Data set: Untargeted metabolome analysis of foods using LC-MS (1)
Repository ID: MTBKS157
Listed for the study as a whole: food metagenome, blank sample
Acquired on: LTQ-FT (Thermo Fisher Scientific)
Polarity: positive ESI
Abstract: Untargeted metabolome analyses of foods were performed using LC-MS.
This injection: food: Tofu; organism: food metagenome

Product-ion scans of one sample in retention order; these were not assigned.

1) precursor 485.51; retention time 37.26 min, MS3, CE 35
{"mz_values": [175.0412,305.1204,323.2185,379.2414,379.8437,380.4801,388.3386,393.3144,406.8896,419.3277,427.9958,436.9156,438.0908,441.8450,452.3302,455.5922,459.1174,467.4999,468.4590,470.3869,476.5840,477.4536], "intensity_values": [6,2,2,9,16,2,2,2,2,4,10,100,4,3,4,3,3,3,2,2,23,5]}

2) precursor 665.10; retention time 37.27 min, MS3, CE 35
{"mz_values": [233.1185,260.9643,262.0714,355.2449,358.1023,360.2032,485.3563,486.0168,518.7875,534.8454,535.4788,647.4587,656.6329], "intensity_values": [1,5,2,2,2,5,100,35,3,24,10,11,19]}

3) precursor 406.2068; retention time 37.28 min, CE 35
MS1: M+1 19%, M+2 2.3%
{"mz_values": [191.0931,209.1549,227.0441,387.9303,388.8193], "intensity_values": [2,5,100,1,25]}

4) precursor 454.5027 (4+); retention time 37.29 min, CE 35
{"mz_values": [324.0008,360.3850,374.3349,401.0139,406.6208,410.0045,415.1140,415.9503,423.9484,426.2782,435.8080,436.9442,472.6519,485.5316,535.2157,567.7382,713.3572,730.3660,731.3041,747.4509,846.4974,847.5139], "intensity_values": [22,2,2,2,2,11,4,2,28,11,2,6,1,100,12,4,2,2,1,3,3,1]}

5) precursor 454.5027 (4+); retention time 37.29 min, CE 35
{"mz_values": [324.0589,357.0771,360.4702,374.3312,401.1093,409.9826,414.7202,415.4184,423.9805,425.6148,426.3266,435.7365,437.0570,485.5548,486.4397,535.1542,535.9283,567.8807,730.3066,747.3596,846.4590,847.5831], "intensity_values": [23,1,1,2,2,14,2,4,28,2,8,2,7,100,4,8,2,5,4,3,3,2]}

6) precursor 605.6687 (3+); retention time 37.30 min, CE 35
{"mz_values": [217.0604,341.2648,436.8713,476.8213,485.3995,486.0664,534.8513,535.5947,567.9059,591.5527,594.3115,641.1694,665.1442,666.0964,729.1705,730.2726,758.0941,846.4473,847.5748,872.6635,873.6077,969.5564], "intensity_values": [14,13,5,7,100,40,19,12,13,9,5,5,31,6,34,8,5,21,13,8,5,10]}

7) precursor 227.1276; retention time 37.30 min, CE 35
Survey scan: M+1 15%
{"mz_values": [143.0889,145.0513,163.0109,167.0820,191.0762,209.0771], "intensity_values": [1,1,3,4,39,100]}

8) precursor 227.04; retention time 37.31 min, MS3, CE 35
{"mz_values": [85.0396,144.9605,148.9730,163.0078,166.9039,190.4841,191.1266,209.1324], "intensity_values": [3,1,3,1,2,1,46,100]}

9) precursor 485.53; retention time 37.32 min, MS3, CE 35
{"mz_values": [175.1512,195.0661,303.3090,341.2380,371.5155,379.5832,380.2813,388.4785,406.8949,419.6441,428.0598,436.9265,437.9568,442.0332,446.1067,452.3972,455.4509,460.0552,467.8858,476.4092,477.0513,478.4240], "intensity_values": [5,1,3,1,2,15,1,8,2,7,6,100,8,6,2,5,3,1,5,9,9,1]}

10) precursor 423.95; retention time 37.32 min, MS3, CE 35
{"mz_values": [233.3185,261.0937,262.4830,294.4902,359.8913,365.0722,373.2579,374.3694,385.7030,393.0023,401.2081,407.3865,409.7838,410.3900,415.1740,415.9174,417.0956], "intensity_values": [2,7,1,2,1,2,11,15,4,2,25,2,100,26,98,22,2]}

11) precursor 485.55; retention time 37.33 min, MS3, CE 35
{"mz_values": [174.9960,195.0404,225.8712,303.2662,305.0743,379.5677,380.4559,388.4744,419.5147,420.3778,428.2510,436.9908,437.8011,441.8534,452.3252,453.4377,455.7058,462.5138,467.6547,470.5199,476.6801,477.6651], "intensity_values": [7,2,3,2,2,33,5,6,5,2,6,100,15,10,8,2,4,5,8,2,31,7]}

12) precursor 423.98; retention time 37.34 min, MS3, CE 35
{"mz_values": [233.1869,261.1503,285.2709,297.3833,327.2974,327.9127,341.3236,360.3008,365.5261,367.4398,373.2913,374.4124,386.1902,387.3191,393.3622,401.3178,409.9239,411.3221,415.0677,415.8617], "intensity_values": [2,5,2,2,2,2,2,5,2,1,3,5,2,2,1,21,100,1,65,8]}

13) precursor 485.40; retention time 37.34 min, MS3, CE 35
{"mz_values": [175.1262,226.0998,253.9548,258.9452,305.1548,324.5191,370.3044,379.3071,380.0102,388.4643,405.4137,418.8883,427.8909,436.9508,437.6758,439.0799,447.2500,452.2027,455.2884,467.5985,476.5960,477.3744], "intensity_values": [1,2,1,2,5,3,2,13,16,3,1,1,4,100,7,1,2,3,3,5,33,8]}

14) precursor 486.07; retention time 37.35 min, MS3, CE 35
{"mz_values": [175.1764,176.0995,258.1273,295.2311,352.8720,379.6362,388.3914,419.5323,427.9369,429.0262,431.6662,434.1989,436.9546,437.7810,442.2657,443.0370,452.2039,455.4910,459.4655,467.6499,470.4188,476.6156], "intensity_values": [2,3,2,2,3,26,10,11,3,3,2,3,100,7,3,4,6,3,3,8,4,14]}

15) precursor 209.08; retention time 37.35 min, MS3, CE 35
{"mz_values": [121.0273,125.0275,131.1016,135.0339,145.0894,148.9767,163.0838,165.0934,167.0295,172.9744,191.0133,191.6287], "intensity_values": [1,1,6,1,8,11,9,2,7,2,100,1]}

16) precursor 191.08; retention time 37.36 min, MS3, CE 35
{"mz_values": [70.9194,90.8834,104.9999,106.9108,116.9155,119.0252,121.3482,130.9687,135.1823,145.1154,147.0790,149.1155,155.1575,163.0388,173.0276], "intensity_values": [1,1,10,4,10,15,3,21,1,86,19,100,7,75,96]}

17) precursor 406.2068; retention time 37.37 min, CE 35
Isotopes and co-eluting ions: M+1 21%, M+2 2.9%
{"mz_values": [209.0711,226.9832,388.4210,389.1082], "intensity_values": [4,100,16,15]}

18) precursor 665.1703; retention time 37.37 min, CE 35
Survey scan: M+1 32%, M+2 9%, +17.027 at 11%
{"mz_values": [255.0906,417.1834,503.1516,563.4688,575.3502,579.1086,604.4130,621.2138,646.4361,647.1317,655.9822], "intensity_values": [100,73,27,2,1,7,1,3,3,4,1]}

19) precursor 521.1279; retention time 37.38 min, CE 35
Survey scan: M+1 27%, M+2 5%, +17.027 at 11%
{"mz_values": [227.0883,232.2016,297.1309,385.3897,405.2675,423.4116,464.2359,471.9647,475.2581,485.2120,503.1176,505.9842,511.6822], "intensity_values": [2,1,3,1,2,2,2,1,8,2,100,1,1]}

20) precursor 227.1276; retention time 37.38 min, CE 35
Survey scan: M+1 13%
{"mz_values": [84.8877,143.0312,145.0960,148.9599,162.9953,167.0451,191.0439,209.0609], "intensity_values": [4,1,3,1,2,3,37,100]}

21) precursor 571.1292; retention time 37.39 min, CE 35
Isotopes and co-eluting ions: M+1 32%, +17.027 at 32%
{"mz_values": [181.0608,305.2302,355.0676,373.0406,458.3806,509.3585,515.6805,521.8774,527.4587,534.5381,535.1865,538.6764,539.6717,541.9349,549.6816,550.9062,552.6744,553.2858,559.1685,559.8644,561.9417,564.7935], "intensity_values": [32,20,39,22,25,19,11,16,17,31,30,13,18,11,17,35,90,38,100,19,20,26]}

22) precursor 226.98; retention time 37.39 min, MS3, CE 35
{"mz_values": [84.9146,118.8999,145.0953,149.0735,162.8895,173.2676,191.0668,209.1394], "intensity_values": [2,1,1,2,3,1,30,100]}

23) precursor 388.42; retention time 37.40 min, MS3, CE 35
{"mz_values": [116.0297,237.0656,246.2773,273.2928,322.3741,332.1033], "intensity_values": [39,68,100,46,55,89]}

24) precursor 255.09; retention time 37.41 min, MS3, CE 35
{"mz_values": [80.9580,132.9370,136.8804,144.9196,148.8832,152.1918,157.1215,181.0886,199.0733,209.1334,227.0959,237.0669], "intensity_values": [4,5,52,17,1,2,3,2,100,4,65,27]}

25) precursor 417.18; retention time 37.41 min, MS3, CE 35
{"mz_values": [255.0584], "intensity_values": [100]}

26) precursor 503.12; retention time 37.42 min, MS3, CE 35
{"mz_values": [152.2685,279.1971,297.2593,321.1661,335.2415,345.3491,351.1288,363.1716,381.3151,383.4041,399.2418,407.2270,417.1951,423.1891,437.1457,441.2898,459.2484,467.1613,475.2364,485.1526], "intensity_values": [1,4,100,9,3,3,4,10,3,2,2,3,30,4,1,8,3,19,32,84]}

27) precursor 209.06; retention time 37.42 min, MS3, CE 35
{"mz_values": [121.0625,125.0514,130.9884,145.0731,147.0229,149.0128,163.0309,165.0327,167.0715,173.0229,191.1093], "intensity_values": [1,1,6,10,2,16,10,2,9,3,100]}

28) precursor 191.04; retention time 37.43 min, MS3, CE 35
{"mz_values": [92.9725,98.8868,104.9919,107.1515,108.9850,117.0297,118.9737,121.0783,131.0118,134.8633,145.0652,147.1692,149.0621,163.0883,173.0105], "intensity_values": [1,3,6,2,1,4,16,3,15,3,100,6,78,86,96]}

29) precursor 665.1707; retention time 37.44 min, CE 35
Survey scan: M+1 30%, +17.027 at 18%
{"mz_values": [255.0930,417.1274,474.0106,503.0928,579.1702,621.3260,633.5099,638.3582,646.3161,647.1323,652.8121,655.3802,656.9659], "intensity_values": [100,82,1,32,5,1,1,1,1,3,1,1,1]}

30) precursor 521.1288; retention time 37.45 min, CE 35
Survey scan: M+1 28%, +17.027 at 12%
{"mz_values": [297.1172,315.2034,351.3634,381.1335,423.2379,459.2617,468.8615,472.8262,475.1624,484.7122,485.3401,503.1063,503.7775,506.5162], "intensity_values": [4,1,1,1,3,1,1,2,11,4,4,100,1,1]}

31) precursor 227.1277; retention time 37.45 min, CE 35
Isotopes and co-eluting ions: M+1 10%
{"mz_values": [84.9277,145.1112,148.9902,162.9561,167.0292,191.1165,209.1138], "intensity_values": [2,1,1,3,3,39,100]}

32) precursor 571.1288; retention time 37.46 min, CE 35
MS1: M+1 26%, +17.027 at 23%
{"mz_values": [180.9696,372.9111,427.3038,438.0433,469.8036,500.5208,504.8149,511.3586,513.5721,514.3944,520.7180,526.9791,532.2935,535.0631,545.3719,552.7883,553.4947,554.2953,554.9872,558.8259,561.4221,562.0432], "intensity_values": [58,96,31,25,26,23,32,39,32,77,22,38,25,94,22,100,35,22,35,95,27,66]}

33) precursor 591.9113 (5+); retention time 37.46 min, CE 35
{"mz_values": [456.1361,495.8920,499.4643,505.1135,549.1448,557.7099,577.1245,605.3489,621.1335,635.1383,679.0009,722.7786,723.7263,874.2731,921.8972,922.7219,1945.3308,1955.1907,1957.7302,1968.5764,1969.4753,1985.8591], "intensity_values": [34,29,73,21,45,19,23,17,28,39,18,100,16,13,18,15,35,15,21,53,36,60]}

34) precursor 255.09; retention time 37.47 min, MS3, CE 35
{"mz_values": [118.9690,136.9557,144.9690,152.9747,164.9197,170.8701,185.0588,199.1316,209.0348,227.1328,237.0959], "intensity_values": [5,84,17,13,9,14,7,100,6,48,31]}

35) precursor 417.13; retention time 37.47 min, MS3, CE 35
{"mz_values": [255.1586], "intensity_values": [100]}

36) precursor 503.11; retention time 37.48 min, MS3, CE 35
{"mz_values": [249.9455,255.4285,279.2279,280.5629,297.1367,305.1769,307.2895,321.2811,335.0507,341.4247,351.1867,362.9411,381.3089,393.3371,417.2603,423.1739,437.3355,441.4242,459.3985,467.2103,475.1023,485.2154], "intensity_values": [2,4,17,3,79,2,2,7,3,2,11,4,5,3,16,4,4,13,3,20,69,100]}

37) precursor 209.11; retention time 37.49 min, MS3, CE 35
{"mz_values": [120.8216,124.9977,131.0740,135.0764,145.0882,149.0544,162.9958,165.0054,167.1193,173.0819,191.0560], "intensity_values": [1,1,6,1,9,13,9,2,9,3,100]}

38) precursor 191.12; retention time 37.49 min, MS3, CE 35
{"mz_values": [99.0344,105.0742,113.3133,119.0602,129.1532,131.0704,135.0723,145.0971,147.0114,148.9972,155.0669,160.8848,162.9823,172.9609], "intensity_values": [2,6,1,10,3,20,3,89,16,92,2,1,90,100]}

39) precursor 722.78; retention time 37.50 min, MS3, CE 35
{"mz_values": [244.3016,304.0460,349.1175,429.5652,446.7410,452.1255,482.9055,490.3423,491.0332,499.3057,499.9930,535.4207,546.3952,547.6181,577.5561,605.5685,606.8932,657.6896,707.9673,711.6390,714.4650], "intensity_values": [33,18,8,18,9,25,23,31,11,100,38,8,52,9,27,89,26,35,51,16,9]}

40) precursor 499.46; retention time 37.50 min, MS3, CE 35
{"mz_values": [136.1456,175.0919,315.3323,346.2392,373.4276,385.0328,398.5301,412.2729,413.4282,420.7278,433.9452,441.9928,450.9135,451.5788,469.5143,475.5432,482.3032,484.4775,490.6315], "intensity_values": [5,11,3,3,6,7,8,10,5,8,3,16,12,19,4,4,11,21,100]}

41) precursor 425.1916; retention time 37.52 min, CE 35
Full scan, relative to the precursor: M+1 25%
{"mz_values": [147.0113,188.9776,245.2386,263.1851,281.2164,282.3258,305.2314,323.2991,363.2503,364.4000,365.2549,366.3286,389.2222,407.3428,408.3372], "intensity_values": [8,1,1,2,11,1,3,30,89,9,100,8,9,19,2]}

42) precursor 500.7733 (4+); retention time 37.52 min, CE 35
{"mz_values": [347.7032,373.3097,380.6002,417.5426,431.3413,466.9134,472.5001,480.9599,481.9900,521.0319,521.9615,570.5797,571.3848,588.2545,591.6777,832.3831,861.4829,862.4819,960.5579,1956.9711,1967.7059,1987.6967], "intensity_values": [18,2,2,3,6,3,9,25,2,100,5,19,2,3,35,4,4,2,2,2,4,17]}

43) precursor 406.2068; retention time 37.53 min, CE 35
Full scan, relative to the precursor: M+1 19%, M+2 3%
{"mz_values": [209.0417,210.0320,227.0566,228.1311,259.0122,266.9758,285.2859,287.1946,291.1972,292.3075,301.9873,325.1204,361.9188,363.1446,366.1546,372.1889,383.8899,385.1441,389.0843,389.8056,397.1443,404.0877], "intensity_values": [2,3,52,100,2,3,4,4,2,2,1,4,2,3,3,2,3,6,26,39,2,2]}

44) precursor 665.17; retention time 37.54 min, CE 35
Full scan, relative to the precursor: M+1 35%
{"mz_values": [255.0686,320.1591,417.1777,429.5269,503.2199,518.1198,577.3822,579.1391,585.5898,601.3622,606.1382,620.6529,621.4171,640.8578,642.7908,646.4957,647.5356,649.5118,652.7873,653.5433,656.2715,656.8743], "intensity_values": [100,1,87,3,28,1,2,8,1,1,2,4,2,3,3,7,3,1,10,2,4,2]}

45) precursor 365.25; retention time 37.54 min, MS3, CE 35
{"mz_values": [146.9320,189.1287,245.1887,263.0208,281.1790,282.1491,307.1519,347.1543], "intensity_values": [11,1,3,4,100,1,3,1]}

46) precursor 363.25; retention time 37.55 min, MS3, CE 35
{"mz_values": [146.9685,189.2221,200.8463,215.1305,219.0469,227.4318,233.2333,245.2302,249.8953,263.1312,281.1902,282.3080,345.3223,346.4979], "intensity_values": [100,9,1,1,3,2,4,9,2,12,33,3,16,3]}

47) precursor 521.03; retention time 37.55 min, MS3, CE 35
{"mz_values": [226.0621,246.3733,379.7379,405.9683,415.1531,415.9261,423.9327,428.9009,436.9618,452.2526,454.9927,463.6752,467.7098,472.5170,473.5201,476.3898,477.2989,485.4661,502.4058,503.4691,512.1658,512.9673], "intensity_values": [2,2,3,2,24,5,5,2,3,4,12,5,6,100,5,14,5,34,4,3,26,3]}

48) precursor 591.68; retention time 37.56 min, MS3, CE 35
{"mz_values": [233.3124,234.2168,245.2258,285.4120,295.2422,373.2185,375.4391,401.3793,451.5605,470.1834,488.4777,502.3034,510.1708,511.3409,513.0518,520.1584,520.8513,521.6662,528.2485,559.4506,562.9467,570.5797], "intensity_values": [2,2,3,2,6,2,4,6,2,3,3,4,25,3,4,5,100,23,3,5,6,41]}

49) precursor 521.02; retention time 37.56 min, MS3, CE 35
{"mz_values": [226.1656,370.5389,374.3685,415.2029,416.4851,423.9394,425.4689,427.9649,437.1396,455.2638,463.6700,467.5352,468.9359,472.4990,476.3367,477.4280,485.5142,486.2508,494.0150,503.7307,512.1337,513.0617], "intensity_values": [2,3,2,28,2,7,2,2,6,15,4,5,4,100,9,6,39,2,3,3,33,9]}

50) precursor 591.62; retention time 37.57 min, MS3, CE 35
{"mz_values": [216.1587,275.9622,323.6608,352.4254,374.0578,467.2637,476.3495,485.5372,502.1929,510.0306,510.6540,514.4538,516.5295,520.9126,521.5573,552.5069,559.4244,570.5521,574.3052], "intensity_values": [7,3,7,3,6,4,2,10,5,19,38,7,5,100,16,4,8,28,7]}

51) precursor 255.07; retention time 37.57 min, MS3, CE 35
{"mz_values": [114.8558,136.9456,153.0627,187.2656,199.2381,209.8577,227.0785,237.2818], "intensity_values": [6,33,6,8,43,4,100,10]}

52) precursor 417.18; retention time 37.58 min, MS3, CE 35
{"mz_values": [255.1280], "intensity_values": [100]}

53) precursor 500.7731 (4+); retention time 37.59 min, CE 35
{"mz_values": [229.0521,347.7552,417.4635,431.2887,466.8397,472.3359,473.0862,480.7912,481.4389,521.0428,570.6144,588.2752,591.6584,832.4462,861.4149,960.5618,1932.0243,1939.3414,1957.9084,1978.8578,1987.1959,1996.0341], "intensity_values": [2,15,4,6,2,6,3,15,8,100,15,2,37,3,3,3,3,2,3,6,5,3]}

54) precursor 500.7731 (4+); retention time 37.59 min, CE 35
{"mz_values": [347.6747,417.2932,422.8668,431.2849,467.0592,472.6013,480.8102,481.4176,521.0311,570.3589,571.0056,588.3405,591.5865,832.3752,861.4771,960.6451,1887.1643,1912.7605,1943.2799,1959.9330,1976.1594,1988.2854], "intensity_values": [15,3,2,5,4,9,18,6,100,13,7,3,34,3,6,2,9,2,9,2,2,2]}

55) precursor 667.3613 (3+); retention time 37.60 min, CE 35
{"mz_values": [521.0889,521.9705,570.5131,591.6364,626.8870,656.4956,700.4105,701.0899,732.4709,886.8831,887.7117,943.5820,944.6229,960.4650,961.5147,1040.5183,1041.5223,1917.6218,1939.5050,1953.4562,1961.3268,1986.0883], "intensity_values": [100,7,9,16,4,5,4,7,7,23,7,9,4,18,8,8,5,6,4,5,10,25]}

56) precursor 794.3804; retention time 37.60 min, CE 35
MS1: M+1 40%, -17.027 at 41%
{"mz_values": [372.3092,447.0355,631.9300,636.5518,647.0020,653.4963,666.2010,702.6911,720.7672,727.9430,729.8981,734.0571,735.2411,759.1320,776.0005,776.7571,777.4910,782.1292,784.0994,784.7100,785.7142,788.5850], "intensity_values": [17,8,13,21,21,43,8,27,41,30,64,24,29,16,29,49,20,55,14,100,11,12]}

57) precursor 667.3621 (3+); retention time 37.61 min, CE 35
{"mz_values": [512.4912,521.0485,570.3886,591.6465,627.0732,700.7646,732.4919,733.5784,886.6235,887.3229,943.5364,960.5190,961.6457,1040.6477,1041.6628,1949.0530,1950.7640,1976.3870,1978.0055,1984.1130,1990.5736,1991.8221], "intensity_values": [4,100,5,16,5,8,9,4,14,11,10,21,6,11,5,17,7,8,4,4,13,4]}

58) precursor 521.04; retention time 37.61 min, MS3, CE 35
{"mz_values": [374.3036,406.2661,415.0728,415.8657,424.3583,427.9608,429.0270,436.9945,452.3279,453.2403,455.0023,456.0305,463.8827,467.6990,472.4722,473.4391,476.5616,477.7433,485.5532,486.4592,512.1384,513.0073], "intensity_values": [2,3,25,5,2,2,2,5,4,2,9,2,3,6,100,3,13,4,38,2,33,4]}

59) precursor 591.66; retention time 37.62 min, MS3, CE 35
{"mz_values": [217.1301,245.1864,353.5274,373.3354,401.9880,464.1268,472.5388,489.3776,505.1066,510.3193,511.6343,512.3691,520.2396,521.0562,528.4451,535.1833,556.4890,559.2045,562.3440,564.4081,570.5496,571.3918], "intensity_values": [2,3,1,4,1,3,2,1,2,14,3,5,5,100,2,2,2,11,10,1,25,7]}

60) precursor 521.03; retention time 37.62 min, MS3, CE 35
{"mz_values": [374.3447,379.7856,415.1345,423.9019,427.7383,428.8594,436.9046,446.4517,452.1510,455.0888,463.2376,464.0995,467.3926,472.4691,476.4609,477.5873,485.3665,486.0300,496.9962,502.5742,503.5380,512.1577], "intensity_values": [2,4,28,6,2,3,4,3,4,6,5,6,5,100,11,4,34,9,2,2,3,26]}

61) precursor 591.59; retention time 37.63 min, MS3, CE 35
{"mz_values": [245.0548,261.0600,276.1245,323.1840,352.3324,373.1639,415.3303,471.2129,472.5834,486.3410,510.2783,512.2722,516.2316,518.5571,520.8943,521.7685,553.1011,559.5091,562.0587,568.0220,570.5540,571.6082], "intensity_values": [5,2,4,4,3,16,2,5,6,2,31,6,2,4,100,3,3,6,4,4,50,5]}

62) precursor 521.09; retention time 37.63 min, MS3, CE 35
{"mz_values": [250.8194,375.5204,406.4021,415.2595,423.7933,424.4399,428.2388,437.0770,452.4083,455.1514,456.1349,463.3483,467.4268,472.3226,472.9357,473.5718,476.5709,477.3154,485.5378,486.4431,512.2388,512.9602], "intensity_values": [5,4,4,25,12,5,6,4,9,7,4,10,12,100,23,17,11,19,45,9,50,8]}

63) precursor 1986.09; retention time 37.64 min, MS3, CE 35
{"mz_values": [1845.3203,1881.5459,1883.6453,1885.7202,1887.3447,1907.2644,1911.1353,1912.2986,1916.9016,1919.4600,1942.9846,1949.2659,1958.3201,1962.3264,1963.1497,1966.3130,1972.4929,1977.1062,1979.1614], "intensity_values": [3,1,5,1,6,2,1,2,1,42,8,100,43,26,16,7,6,98,1]}
